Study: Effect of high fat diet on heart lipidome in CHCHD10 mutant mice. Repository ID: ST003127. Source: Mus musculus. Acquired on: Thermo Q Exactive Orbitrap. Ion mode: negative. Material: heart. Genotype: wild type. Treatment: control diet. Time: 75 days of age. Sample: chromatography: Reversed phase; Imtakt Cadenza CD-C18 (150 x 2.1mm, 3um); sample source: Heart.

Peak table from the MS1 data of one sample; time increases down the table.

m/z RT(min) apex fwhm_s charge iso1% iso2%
968.5636 14.82 1.3e5 12 1 89 21
832.5510 14.82 1.3e5 15 - - -
971.5217 14.82 5.0e4 12 - - -
984.5321 14.82 4.3e4 20 - - -
917.5675 14.84 8.6e4 10 - - -
976.5061 14.84 7.5e4 12 1 73 -
1133.4781 14.84 4.3e4 6 1 80 -
998.4898 14.86 1.3e5 13 1 52 -
964.5400 14.86 8.9e4 14 - - -
903.5846 14.86 6.0e4 7 - - -
1070.4962 14.86 5.5e4 13 - - -
930.5020 14.86 5.1e4 6 - - -
844.5363 14.86 5.0e4 10 - - -
1064.4812 14.86 4.7e4 12 - - -
986.5351 14.88 6.0e5 14 1 53 19
935.5365 14.88 4.1e5 14 1 51 15
934.5221 14.88 2.7e5 13 - - -
1048.5052 14.88 1.5e5 13 1 55 27
1054.5229 14.88 1.5e5 13 1 73 -
1002.5098 14.88 1.4e5 12 - - -
910.5147 14.88 9.7e4 12 - - -
1066.4805 14.88 7.4e4 14 1 58 -
982.5242 14.88 6.9e4 12 - - -
1038.4988 14.88 6.3e4 12 - - -
1032.5293 14.88 5.0e4 8 - - -
212.7684 14.88 4.5e4 10 - - -
730.4820 14.88 4.4e4 12 - - -
602.8917 14.88 4.4e4 59 - - -
1003.5228 14.90 1.7e5 13 1 50 26
695.4656 14.90 1.3e5 17 - - -
212.6429 14.90 1.1e5 10 - - -
996.4911 14.90 9.8e4 12 1 75 -
1065.4910 14.90 6.1e4 13 - - -
212.8939 14.90 4.3e4 12 - - -
902.5297 14.91 2.4e5 12 1 53 -
980.5182 14.93 2.7e5 13 1 61 -
790.5425 14.93 2.4e5 12 1 75 24
908.5180 14.93 1.9e5 15 - - -
995.5057 14.93 1.0e5 14 - - -
1000.4906 14.93 6.2e4 6 - - -
927.5223 14.95 4.6e5 14 1 67 16
1565.9617 14.95 2.2e5 149 - - -
944.5097 14.95 1.3e5 12 1 51 -
850.6290 14.95 1.1e5 14 - - -
989.4924 14.95 8.2e4 8 - - -
865.5772 14.95 6.1e4 12 - - -
820.5149 14.95 6.0e4 5 - - -
991.6386 14.95 5.9e4 12 - - -
696.4690 14.97 6.4e4 7 - - -
235.9258 14.97 5.9e4 5 - - -
895.5345 14.99 2.0e5 10 1 43 -
719.4872 15.01 6.0e5 19 1 47 12
944.5622 15.01 2.3e5 15 - - -
893.5683 15.01 1.5e5 16 1 54 -
960.5311 15.01 6.7e4 6 - - -
828.5763 15.01 5.7e4 7 - - -
242.1759 15.01 5.2e4 6 - - -
961.5487 15.01 5.2e4 10 - - -
204.4012 15.01 4.6e4 6 - - -
862.5606 15.03 5.3e5 15 - - -
1592.0687 15.03 3.8e5 10 1 106 57
864.5706 15.03 1.3e5 15 - - -
1266.9834 15.03 1.2e5 76 - - -
821.5343 15.03 9.2e4 16 - - -
866.5467 15.03 6.7e4 12 - - -
1093.3008 15.03 5.0e4 6 - - -
786.5683 15.05 3.5e5 12 1 41 -
917.4684 15.05 2.5e5 15 - - -
808.5500 15.05 1.8e5 13 1 41 -
710.4775 15.05 1.1e5 10 1 44 -
294.1788 15.05 8.9e4 7 - - -
837.4908 15.05 8.7e4 14 - - -
649.9537 15.05 5.3e4 8 - - -
1542.0543 15.07 1.8e5 13 1 118 61
945.5671 15.07 1.6e5 14 - - -
985.4571 15.07 1.3e5 16 1 41 -
900.4883 15.07 1.2e5 14 - - -
473.2818 15.07 1.1e5 14 - - -
740.5217 15.07 7.6e4 6 - - -
1012.5500 15.07 7.2e4 15 - - -
936.5216 15.07 7.1e4 14 - - -
782.5325 15.07 4.9e4 19 - - -
849.5046 15.09 4.3e5 14 1 36 9
870.4696 15.09 3.8e5 14 - - -
884.4842 15.09 3.4e5 14 1 52 -
863.5641 15.09 3.0e5 16 - - -
932.4399 15.09 1.5e5 12 - - -
938.4570 15.09 1.3e5 15 - - -
940.4748 15.09 1.0e5 14 - - -
935.4419 15.09 1.0e5 12 1 86 28
1566.0539 15.09 8.4e4 13 1 135 -
1002.4264 15.09 8.2e4 15 - - -
1000.4270 15.09 7.0e4 15 1 87 -
695.9952 15.09 6.7e4 23 - - -
978.5372 15.09 4.9e4 14 - - -
518.4146 15.09 4.8e4 7 - - -
526.4474 15.11 4.3e5 12 1 53 11
844.4665 15.11 3.5e5 15 1 47 -
906.4667 15.11 1.8e5 13 1 40 -
892.5310 15.11 1.3e5 21 - - -
